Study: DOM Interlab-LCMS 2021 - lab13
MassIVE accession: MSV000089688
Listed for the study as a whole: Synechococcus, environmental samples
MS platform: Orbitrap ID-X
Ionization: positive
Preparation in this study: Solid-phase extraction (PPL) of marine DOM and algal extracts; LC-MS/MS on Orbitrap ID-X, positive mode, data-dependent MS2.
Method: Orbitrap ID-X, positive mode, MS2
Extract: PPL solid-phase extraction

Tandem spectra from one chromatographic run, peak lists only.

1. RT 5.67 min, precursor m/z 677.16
146.85 (4%) | 168.25 (26%) | 173.54 (5%) | 224.37 (96%) | 225.38 (6%) | 322.57 (5%) | 435.76 (32%) | 436.77 (5%) | 453.79 (100%) | 454.80 (29%)

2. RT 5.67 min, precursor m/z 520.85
87.13 (8%) | 89.15 (100%) | 90.15 (5%) | 133.22 (90%) | 134.22 (7%) | 177.29 (26%) | 221.36 (6%) | 503.81 (59%) | 504.81 (26%) | 520.85 (20%)

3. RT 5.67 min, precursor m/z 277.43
70.13 (19%) | 120.20 (45%) | 130.22 (100%) | 259.40 (4%) | 277.39 (9%) | 277.43 (29%) | 277.47 (9%)

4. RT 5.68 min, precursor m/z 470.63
209.37 (6%) | 322.57 (13%) | 389.55 (5%) | 417.57 (6%) | 435.56 (8%) | 435.60 (9%) | 435.76 (35%) | 453.59 (7%) | 453.79 (100%) | 470.67 (5%)

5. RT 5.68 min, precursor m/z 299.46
81.15 (18%) | 93.16 (14%) | 95.18 (21%) | 107.19 (16%) | 121.22 (12%) | 123.24 (14%) | 143.16 (20%) | 173.30 (22%) | 196.29 (22%) | 299.46 (100%)

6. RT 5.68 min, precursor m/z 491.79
173.54 (21%) | 439.60 (12%) | 457.59 (10%) | 460.63 (13%) | 474.65 (18%) | 475.64 (13%) | 491.65 (28%) | 491.69 (34%) | 491.73 (13%) | 491.79 (100%)

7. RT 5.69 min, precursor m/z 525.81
445.59 (14%) | 463.62 (11%) | 473.61 (14%) | 473.65 (10%) | 491.61 (11%) | 491.64 (30%) | 491.68 (15%) | 509.67 (15%) | 525.72 (27%) | 525.81 (100%)

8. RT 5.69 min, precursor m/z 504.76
103.14 (100%) | 138.19 (79%) | 144.21 (37%) | 173.55 (20%) | 176.27 (98%) | 186.26 (27%) | 301.44 (53%) | 329.46 (39%) | 469.60 (24%) | 504.76 (32%)

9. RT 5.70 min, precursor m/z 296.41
59.11 (76%) | 117.17 (64%) | 220.31 (41%) | 224.39 (100%) | 238.34 (53%) | 263.40 (44%) | 266.37 (44%) | 280.40 (43%) | 281.38 (37%) | 281.42 (38%)

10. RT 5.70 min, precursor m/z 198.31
93.16 (9%) | 95.18 (14%) | 110.21 (9%) | 120.20 (17%) | 121.18 (13%) | 124.20 (100%) | 138.23 (37%) | 166.25 (69%) | 180.28 (14%) | 198.31 (51%)

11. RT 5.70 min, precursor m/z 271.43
98.16 (100%) | 109.17 (13%) | 123.20 (13%) | 173.54 (14%) | 179.25 (14%) | 193.28 (16%) | 211.35 (63%) | 271.38 (17%) | 271.41 (16%) | 271.43 (47%)

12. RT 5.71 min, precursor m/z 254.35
137.20 (50%) | 165.22 (60%) | 194.27 (67%) | 198.28 (71%) | 222.30 (100%) | 236.36 (26%) | 254.35 (85%) | 254.39 (53%) | 254.43 (27%) | 254.46 (33%)

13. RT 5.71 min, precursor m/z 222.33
58.12 (5%) | 162.22 (8%) | 176.28 (5%) | 181.28 (13%) | 204.30 (29%) | 204.34 (6%) | 222.30 (12%) | 222.33 (100%) | 222.37 (27%) | 222.41 (14%)

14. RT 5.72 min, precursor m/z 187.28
81.15 (100%) | 85.15 (20%) | 88.11 (13%) | 99.18 (25%) | 109.17 (78%) | 127.20 (62%) | 137.20 (61%) | 141.23 (52%) | 169.25 (14%) | 173.54 (15%)

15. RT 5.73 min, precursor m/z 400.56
305.40 (37%) | 319.43 (46%) | 337.46 (48%) | 347.46 (37%) | 347.49 (34%) | 365.49 (100%) | 365.52 (51%) | 383.51 (69%) | 400.61 (36%) | 400.64 (34%)

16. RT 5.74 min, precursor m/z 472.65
359.47 (30%) | 377.50 (32%) | 391.53 (40%) | 405.52 (36%) | 419.55 (53%) | 419.59 (41%) | 437.58 (100%) | 437.61 (55%) | 455.61 (47%) | 472.68 (45%)

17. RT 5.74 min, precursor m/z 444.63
331.45 (33%) | 345.48 (26%) | 349.47 (27%) | 363.50 (49%) | 373.50 (30%) | 377.50 (26%) | 391.53 (65%) | 409.52 (37%) | 409.56 (100%) | 427.58 (52%)

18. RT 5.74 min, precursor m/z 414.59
85.11 (39%) | 185.21 (39%) | 203.24 (58%) | 333.46 (40%) | 351.49 (34%) | 361.49 (48%) | 379.48 (41%) | 379.51 (100%) | 397.54 (65%) | 414.64 (37%)

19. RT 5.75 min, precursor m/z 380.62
196.29 (4%) | 345.48 (5%) | 348.49 (5%) | 349.49 (6%) | 362.52 (4%) | 363.51 (7%) | 380.51 (5%) | 380.55 (13%) | 380.58 (30%) | 380.62 (100%)

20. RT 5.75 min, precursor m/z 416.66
89.15 (31%) | 117.17 (100%) | 133.22 (26%) | 161.24 (12%) | 177.29 (8%) | 381.50 (8%) | 381.53 (10%) | 399.62 (29%) | 416.62 (10%) | 416.66 (15%)

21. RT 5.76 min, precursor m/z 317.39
112.13 (14%) | 140.16 (51%) | 172.21 (40%) | 200.24 (100%) | 228.26 (19%) | 257.31 (52%) | 285.34 (11%) | 317.39 (8%) | 317.46 (15%) | 317.50 (6%)

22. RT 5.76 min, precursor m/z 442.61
347.46 (31%) | 361.49 (48%) | 375.48 (31%) | 379.51 (40%) | 389.51 (48%) | 389.55 (32%) | 407.54 (100%) | 407.57 (51%) | 425.57 (72%) | 442.61 (44%)

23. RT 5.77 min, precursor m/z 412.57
85.11 (61%) | 155.22 (72%) | 185.21 (67%) | 203.24 (85%) | 349.47 (52%) | 377.50 (88%) | 395.53 (100%) | 412.57 (79%) | 412.61 (90%) | 412.64 (58%)

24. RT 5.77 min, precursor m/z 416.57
89.15 (31%) | 117.17 (100%) | 133.22 (27%) | 161.24 (11%) | 353.47 (10%) | 381.50 (18%) | 381.53 (14%) | 399.62 (27%) | 416.62 (12%) | 416.66 (19%)

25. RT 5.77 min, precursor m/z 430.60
331.45 (25%) | 335.44 (32%) | 349.47 (42%) | 363.47 (28%) | 367.50 (39%) | 377.50 (54%) | 395.53 (100%) | 395.56 (32%) | 413.55 (48%) | 430.65 (54%)

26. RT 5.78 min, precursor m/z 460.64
347.46 (36%) | 365.49 (45%) | 379.51 (44%) | 407.54 (69%) | 407.57 (37%) | 425.57 (100%) | 425.60 (45%) | 443.59 (46%) | 460.66 (58%) | 460.69 (49%)

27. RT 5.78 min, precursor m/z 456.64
363.47 (38%) | 377.50 (46%) | 391.49 (27%) | 395.53 (42%) | 405.52 (45%) | 405.56 (56%) | 423.55 (100%) | 423.58 (82%) | 441.58 (53%) | 441.61 (32%)

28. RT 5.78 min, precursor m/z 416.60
89.15 (34%) | 117.17 (100%) | 133.22 (23%) | 363.47 (20%) | 363.50 (21%) | 381.50 (42%) | 381.53 (29%) | 399.52 (25%) | 399.62 (30%) | 416.66 (30%)

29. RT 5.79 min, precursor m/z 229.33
55.07 (13%) | 79.13 (13%) | 105.17 (15%) | 109.17 (16%) | 123.20 (27%) | 137.20 (31%) | 151.23 (79%) | 169.25 (100%) | 179.25 (22%) | 197.28 (23%)

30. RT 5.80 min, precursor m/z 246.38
105.17 (7%) | 123.20 (14%) | 137.20 (17%) | 151.23 (52%) | 169.25 (100%) | 179.25 (18%) | 197.28 (66%) | 215.30 (14%) | 246.39 (9%) | 246.43 (15%)

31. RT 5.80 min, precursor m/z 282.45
121.18 (33%) | 127.20 (28%) | 147.26 (20%) | 219.36 (24%) | 265.41 (100%) | 282.41 (19%) | 282.43 (19%) | 282.45 (33%) | 282.49 (58%) | 282.52 (37%)

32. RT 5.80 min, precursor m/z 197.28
55.07 (48%) | 79.13 (34%) | 81.15 (23%) | 105.17 (24%) | 109.17 (37%) | 123.20 (43%) | 137.20 (70%) | 151.23 (100%) | 169.25 (51%) | 179.25 (26%)

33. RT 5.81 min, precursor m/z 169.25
55.07 (97%) | 79.13 (100%) | 81.15 (30%) | 95.14 (32%) | 105.17 (26%) | 109.17 (43%) | 123.20 (36%) | 124.24 (88%) | 151.23 (42%) | 152.26 (31%)

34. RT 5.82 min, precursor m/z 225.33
107.16 (28%) | 109.17 (24%) | 119.20 (13%) | 147.23 (16%) | 153.21 (25%) | 161.26 (14%) | 165.25 (100%) | 189.28 (15%) | 207.31 (22%) | 225.34 (16%)

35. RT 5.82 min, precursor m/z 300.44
205.29 (15%) | 237.35 (18%) | 240.36 (15%) | 264.46 (25%) | 265.37 (22%) | 268.38 (20%) | 283.40 (27%) | 300.44 (15%) | 300.47 (74%) | 300.49 (100%)

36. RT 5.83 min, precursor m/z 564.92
87.13 (11%) | 89.15 (100%) | 131.20 (4%) | 133.22 (83%) | 134.22 (5%) | 177.29 (24%) | 221.36 (5%) | 547.88 (48%) | 548.88 (21%) | 564.92 (24%)

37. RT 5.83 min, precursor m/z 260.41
85.11 (20%) | 119.20 (16%) | 165.25 (36%) | 179.28 (25%) | 201.15 (20%) | 225.33 (35%) | 260.39 (17%) | 260.41 (17%) | 260.42 (100%) | 260.46 (71%)

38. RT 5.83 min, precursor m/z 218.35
95.18 (7%) | 97.16 (20%) | 113.21 (10%) | 155.26 (47%) | 173.12 (7%) | 200.15 (8%) | 201.15 (100%) | 201.31 (6%) | 218.33 (13%) | 218.41 (17%)

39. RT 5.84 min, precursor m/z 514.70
173.54 (49%) | 433.58 (42%) | 447.57 (46%) | 461.60 (62%) | 461.64 (54%) | 479.63 (100%) | 479.67 (49%) | 480.63 (48%) | 497.66 (52%) | 514.73 (43%)

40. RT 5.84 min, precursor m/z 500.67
389.51 (36%) | 403.54 (40%) | 421.57 (52%) | 435.56 (41%) | 449.59 (56%) | 449.63 (42%) | 467.58 (32%) | 467.62 (100%) | 467.65 (48%) | 468.62 (38%)

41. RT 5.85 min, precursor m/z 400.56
251.43 (35%) | 305.40 (39%) | 319.43 (44%) | 337.46 (53%) | 347.46 (42%) | 351.45 (40%) | 365.49 (100%) | 365.52 (51%) | 383.51 (70%) | 400.61 (44%)

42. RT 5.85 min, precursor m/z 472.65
377.50 (32%) | 391.53 (47%) | 405.52 (38%) | 409.56 (40%) | 419.55 (69%) | 419.59 (45%) | 423.55 (34%) | 437.58 (100%) | 437.61 (58%) | 455.61 (48%)

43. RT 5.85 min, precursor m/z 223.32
107.16 (11%) | 107.19 (7%) | 121.18 (25%) | 135.21 (27%) | 145.21 (6%) | 149.21 (100%) | 163.24 (30%) | 181.27 (7%) | 191.26 (10%) | 223.32 (20%)

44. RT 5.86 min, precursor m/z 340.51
80.13 (23%) | 88.13 (18%) | 95.18 (11%) | 140.21 (12%) | 166.25 (12%) | 202.32 (12%) | 262.40 (12%) | 280.43 (78%) | 281.44 (11%) | 340.51 (100%)

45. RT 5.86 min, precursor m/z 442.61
361.49 (42%) | 375.48 (30%) | 379.51 (38%) | 389.51 (47%) | 389.55 (35%) | 393.51 (29%) | 407.54 (100%) | 407.57 (46%) | 425.57 (76%) | 442.61 (45%)

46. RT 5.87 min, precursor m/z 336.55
206.32 (2%) | 231.33 (2%) | 272.47 (2%) | 277.39 (2%) | 305.42 (2%) | 318.52 (6%) | 336.48 (4%) | 336.51 (4%) | 336.55 (100%) | 336.59 (7%)

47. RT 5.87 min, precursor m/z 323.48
84.13 (22%) | 120.20 (100%) | 121.18 (7%) | 144.21 (7%) | 180.28 (74%) | 181.28 (4%) | 186.28 (5%) | 246.36 (6%) | 306.44 (8%) | 323.48 (10%)

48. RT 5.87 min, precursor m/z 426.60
103.14 (22%) | 331.45 (11%) | 345.48 (18%) | 363.50 (16%) | 373.50 (19%) | 391.53 (37%) | 409.56 (32%) | 426.60 (24%) | 426.64 (23%) | 426.67 (100%)

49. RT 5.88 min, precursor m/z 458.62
347.46 (41%) | 365.49 (52%) | 379.52 (55%) | 393.51 (43%) | 397.54 (36%) | 407.54 (77%) | 407.57 (44%) | 425.57 (100%) | 425.60 (39%) | 443.59 (38%)

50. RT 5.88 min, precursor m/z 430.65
103.14 (48%) | 117.17 (100%) | 161.24 (10%) | 349.47 (10%) | 377.50 (11%) | 395.53 (24%) | 395.56 (10%) | 413.55 (13%) | 413.61 (10%) | 430.65 (24%)

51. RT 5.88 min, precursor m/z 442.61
331.45 (34%) | 345.48 (28%) | 349.47 (31%) | 363.50 (47%) | 377.50 (34%) | 381.53 (28%) | 391.53 (58%) | 409.52 (39%) | 409.56 (100%) | 427.58 (45%)

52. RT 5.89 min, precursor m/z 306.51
105.14 (5%) | 149.21 (41%) | 166.25 (12%) | 206.32 (46%) | 275.38 (4%) | 306.44 (12%) | 306.46 (4%) | 306.47 (27%) | 306.51 (100%) | 306.55 (27%)

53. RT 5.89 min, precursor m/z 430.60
103.14 (43%) | 117.17 (100%) | 335.44 (14%) | 349.47 (20%) | 367.50 (14%) | 377.50 (19%) | 395.53 (39%) | 395.56 (16%) | 413.55 (22%) | 430.65 (23%)

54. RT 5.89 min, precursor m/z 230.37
85.11 (5%) | 107.19 (5%) | 135.21 (7%) | 149.24 (22%) | 177.27 (22%) | 195.29 (100%) | 213.32 (21%)

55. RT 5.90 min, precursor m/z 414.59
321.42 (34%) | 335.44 (41%) | 349.44 (37%) | 353.47 (50%) | 363.47 (42%) | 363.50 (57%) | 381.50 (100%) | 381.53 (73%) | 399.52 (47%) | 399.56 (32%)

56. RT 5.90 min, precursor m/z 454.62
391.53 (11%) | 401.52 (12%) | 401.56 (12%) | 419.55 (26%) | 419.59 (14%) | 436.77 (26%) | 437.58 (21%) | 454.62 (16%) | 454.66 (14%) | 454.80 (100%)

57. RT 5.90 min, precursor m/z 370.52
289.43 (54%) | 307.42 (72%) | 317.45 (60%) | 335.44 (99%) | 335.48 (97%) | 353.47 (91%) | 353.51 (61%) | 370.52 (59%) | 370.57 (52%) | 370.60 (100%)

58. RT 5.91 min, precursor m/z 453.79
100.21 (9%) | 209.37 (17%) | 210.36 (16%) | 226.42 (7%) | 336.56 (6%) | 419.55 (5%) | 435.76 (27%) | 436.77 (5%) | 437.58 (6%) | 453.79 (100%)

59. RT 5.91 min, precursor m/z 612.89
110.17 (5%) | 124.20 (13%) | 125.18 (14%) | 142.23 (25%) | 170.25 (4%) | 184.28 (100%) | 185.28 (9%) | 216.34 (10%)

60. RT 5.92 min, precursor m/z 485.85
114.20 (10%) | 242.41 (9%) | 372.65 (14%) | 405.56 (10%) | 433.54 (9%) | 433.58 (18%) | 451.57 (14%) | 451.61 (25%) | 469.64 (11%) | 485.85 (100%)

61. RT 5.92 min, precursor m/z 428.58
347.46 (40%) | 347.49 (38%) | 365.49 (48%) | 375.48 (47%) | 375.52 (69%) | 393.51 (98%) | 393.54 (100%) | 411.54 (71%) | 411.57 (64%) | 428.58 (37%)

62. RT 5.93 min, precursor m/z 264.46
58.12 (11%) | 69.14 (4%) | 91.14 (69%) | 129.22 (4%) | 172.30 (30%) | 204.34 (3%) | 232.36 (4%) | 264.38 (5%) | 264.42 (11%) | 264.46 (100%)

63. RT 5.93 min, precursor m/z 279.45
72.15 (100%) | 120.20 (92%) | 132.23 (7%) | 180.28 (98%) | 219.27 (16%) | 279.37 (34%) | 279.40 (6%) | 279.41 (30%) | 279.45 (11%) | 279.49 (5%)

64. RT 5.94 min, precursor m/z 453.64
100.21 (7%) | 209.37 (14%) | 210.36 (12%) | 419.55 (12%) | 435.76 (26%) | 436.59 (9%) | 437.58 (10%) | 453.64 (10%) | 453.67 (10%) | 453.79 (100%)

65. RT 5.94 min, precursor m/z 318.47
107.16 (17%) | 153.21 (68%) | 167.24 (35%) | 191.26 (16%) | 251.34 (19%) | 265.37 (35%) | 283.40 (17%) | 318.49 (58%) | 318.52 (100%) | 318.56 (22%)

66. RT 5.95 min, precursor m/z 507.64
199.35 (16%) | 227.37 (10%) | 244.41 (9%) | 473.62 (7%) | 489.67 (10%) | 490.66 (9%) | 491.64 (7%) | 507.64 (100%) | 507.70 (22%) | 507.74 (21%)

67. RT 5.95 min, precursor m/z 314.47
193.28 (47%) | 217.34 (46%) | 221.30 (54%) | 239.33 (45%) | 249.32 (43%) | 253.36 (84%) | 263.39 (99%) | 281.38 (82%) | 281.42 (100%) | 299.41 (55%)

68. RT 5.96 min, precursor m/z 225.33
71.12 (26%) | 95.14 (61%) | 99.14 (75%) | 131.22 (25%) | 133.20 (19%) | 145.24 (21%) | 149.24 (77%) | 173.27 (18%) | 191.30 (100%) | 209.32 (38%)

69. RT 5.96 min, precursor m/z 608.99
87.13 (13%) | 89.15 (100%) | 131.20 (5%) | 133.22 (81%) | 134.22 (5%) | 177.29 (28%) | 221.36 (6%) | 591.95 (56%) | 592.95 (20%) | 608.99 (29%)

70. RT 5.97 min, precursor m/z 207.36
57.09 (6%) | 59.11 (24%) | 73.14 (100%) | 85.04 (22%) | 103.07 (5%) | 126.11 (4%) | 179.28 (11%) | 207.31 (6%)

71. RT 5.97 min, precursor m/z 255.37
123.20 (44%) | 139.25 (54%) | 149.24 (49%) | 151.23 (35%) | 177.27 (65%) | 191.30 (100%) | 201.29 (51%) | 209.32 (51%) | 219.32 (66%) | 237.35 (52%)

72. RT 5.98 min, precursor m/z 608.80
87.13 (13%) | 89.15 (100%) | 133.22 (74%) | 177.29 (27%) | 221.36 (8%) | 309.50 (5%) | 591.95 (60%) | 592.95 (12%) | 608.99 (34%)

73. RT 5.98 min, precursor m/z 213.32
93.16 (10%) | 95.14 (21%) | 107.19 (27%) | 117.19 (16%) | 131.22 (26%) | 149.24 (38%) | 159.24 (33%) | 177.27 (100%) | 195.29 (21%) | 213.32 (18%)

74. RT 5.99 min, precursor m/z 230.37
95.14 (6%) | 107.19 (10%) | 131.22 (8%) | 135.21 (8%) | 149.24 (31%) | 159.24 (10%) | 174.29 (6%) | 177.27 (65%) | 195.29 (100%) | 213.32 (48%)

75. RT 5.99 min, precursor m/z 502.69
389.51 (47%) | 407.54 (44%) | 421.57 (44%) | 435.56 (45%) | 449.59 (72%) | 449.63 (46%) | 467.62 (100%) | 467.65 (59%) | 502.71 (41%) | 502.75 (49%)

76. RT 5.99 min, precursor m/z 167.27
79.13 (25%) | 81.15 (21%) | 85.04 (14%) | 93.16 (19%) | 107.16 (26%) | 107.19 (100%) | 109.17 (52%) | 121.22 (26%) | 149.24 (51%) | 167.27 (61%)

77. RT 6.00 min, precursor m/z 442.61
347.46 (29%) | 361.49 (43%) | 379.51 (40%) | 389.51 (38%) | 389.55 (35%) | 393.51 (27%) | 407.54 (100%) | 407.57 (48%) | 425.57 (61%) | 442.61 (39%)

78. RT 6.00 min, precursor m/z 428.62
315.44 (31%) | 333.46 (33%) | 347.46 (42%) | 347.49 (48%) | 365.49 (42%) | 375.52 (58%) | 393.51 (83%) | 393.54 (100%) | 411.54 (51%) | 411.57 (62%)

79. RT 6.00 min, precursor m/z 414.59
301.41 (27%) | 319.43 (33%) | 333.46 (42%) | 347.46 (30%) | 351.49 (41%) | 361.49 (51%) | 379.48 (28%) | 379.51 (100%) | 397.54 (69%) | 414.64 (36%)

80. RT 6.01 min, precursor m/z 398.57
303.42 (38%) | 317.45 (44%) | 335.48 (29%) | 345.48 (55%) | 363.47 (51%) | 363.50 (100%) | 381.50 (40%) | 381.53 (72%) | 398.54 (45%) | 398.57 (57%)

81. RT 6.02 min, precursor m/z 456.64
343.46 (30%) | 357.49 (29%) | 361.49 (37%) | 375.52 (41%) | 389.51 (29%) | 393.54 (40%) | 403.54 (63%) | 421.57 (100%) | 421.60 (36%) | 439.60 (60%)

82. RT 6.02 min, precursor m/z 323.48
84.13 (25%) | 98.16 (62%) | 116.19 (19%) | 120.20 (54%) | 180.28 (41%) | 231.34 (32%) | 245.37 (41%) | 291.42 (27%) | 305.45 (100%) | 323.52 (24%)

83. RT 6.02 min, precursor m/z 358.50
127.20 (27%) | 179.25 (53%) | 263.35 (29%) | 295.41 (37%) | 305.44 (100%) | 323.43 (56%) | 323.47 (36%) | 341.46 (36%) | 358.56 (81%) | 358.59 (93%)

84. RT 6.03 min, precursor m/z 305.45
95.18 (9%) | 98.16 (69%) | 173.31 (12%) | 173.54 (8%) | 245.37 (43%) | 273.39 (11%) | 305.42 (13%) | 305.45 (100%) | 305.49 (28%) | 305.53 (41%)

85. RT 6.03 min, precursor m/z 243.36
95.14 (40%) | 107.16 (40%) | 151.23 (100%) | 153.21 (15%) | 161.26 (19%) | 165.25 (15%) | 167.24 (34%) | 179.28 (29%) | 207.31 (11%) | 225.34 (12%)

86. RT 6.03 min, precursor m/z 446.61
351.46 (45%) | 365.49 (52%) | 393.51 (46%) | 393.54 (59%) | 411.54 (100%) | 411.57 (73%) | 429.56 (46%) | 446.63 (43%) | 446.66 (61%) | 446.70 (60%)

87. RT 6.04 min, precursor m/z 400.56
86.18 (64%) | 176.27 (74%) | 307.42 (53%) | 321.45 (48%) | 335.44 (41%) | 339.48 (39%) | 349.47 (67%) | 367.47 (43%) | 367.50 (100%) | 385.53 (50%)

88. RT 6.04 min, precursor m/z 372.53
259.35 (7%) | 277.38 (12%) | 291.41 (11%) | 309.44 (10%) | 319.43 (9%) | 323.43 (11%) | 337.46 (29%) | 355.49 (17%) | 372.59 (100%) | 372.62 (21%)

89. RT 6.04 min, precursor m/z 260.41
95.14 (33%) | 107.16 (25%) | 151.23 (100%) | 153.21 (16%) | 167.24 (61%) | 211.31 (21%) | 225.34 (31%) | 228.33 (20%) | 260.42 (30%) | 260.46 (37%)

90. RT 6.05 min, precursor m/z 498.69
173.54 (42%) | 385.51 (36%) | 417.57 (43%) | 445.59 (65%) | 445.63 (45%) | 463.58 (48%) | 463.62 (100%) | 463.66 (41%) | 481.65 (65%) | 498.73 (38%)

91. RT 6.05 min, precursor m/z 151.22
55.07 (13%) | 67.12 (18%) | 79.13 (27%) | 81.11 (94%) | 81.15 (22%) | 95.14 (45%) | 105.17 (33%) | 109.17 (39%) | 123.20 (40%) | 151.23 (100%)

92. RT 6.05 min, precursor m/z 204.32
81.15 (14%) | 109.17 (36%) | 137.20 (100%) | 155.22 (6%) | 169.25 (10%) | 173.25 (10%) | 187.28 (22%)

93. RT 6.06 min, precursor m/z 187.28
67.12 (5%) | 79.13 (7%) | 81.15 (47%) | 109.17 (87%) | 111.15 (6%) | 127.20 (5%) | 137.20 (100%) | 155.22 (5%)

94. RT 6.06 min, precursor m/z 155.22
67.12 (33%) | 79.13 (29%) | 81.15 (90%) | 83.13 (35%) | 95.14 (40%) | 109.17 (66%) | 111.15 (100%) | 114.20 (96%) | 127.20 (33%) | 155.22 (84%)

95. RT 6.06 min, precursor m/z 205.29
109.17 (20%) | 110.18 (35%) | 137.20 (27%) | 138.20 (100%) | 145.24 (20%) | 173.54 (25%) | 188.29 (29%) | 205.29 (13%) | 205.33 (18%) | 205.37 (53%)

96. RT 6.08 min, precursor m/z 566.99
114.20 (10%) | 209.37 (11%) | 228.39 (5%) | 322.57 (12%) | 435.77 (12%) | 436.77 (4%) | 453.79 (4%) | 548.96 (30%) | 549.97 (17%) | 566.99 (100%)

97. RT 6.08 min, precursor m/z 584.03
114.20 (5%) | 209.37 (7%) | 322.57 (7%) | 435.76 (10%) | 548.96 (26%) | 549.97 (10%) | 566.99 (100%) | 567.99 (52%)

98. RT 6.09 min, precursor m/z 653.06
87.13 (15%) | 89.15 (100%) | 131.20 (5%) | 133.22 (91%) | 134.22 (5%) | 177.29 (31%) | 221.36 (7%) | 636.02 (56%) | 637.02 (19%) | 653.06 (37%)

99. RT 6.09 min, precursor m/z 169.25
71.12 (17%) | 81.15 (39%) | 85.15 (18%) | 99.14 (26%) | 109.17 (44%) | 123.20 (17%) | 127.20 (100%) | 141.23 (25%) | 151.23 (24%) | 169.25 (70%)

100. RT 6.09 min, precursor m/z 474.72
103.14 (47%) | 117.17 (100%) | 161.24 (15%) | 407.54 (7%) | 421.57 (8%) | 439.56 (7%) | 439.60 (9%) | 457.68 (10%) | 474.69 (5%) | 474.72 (22%)
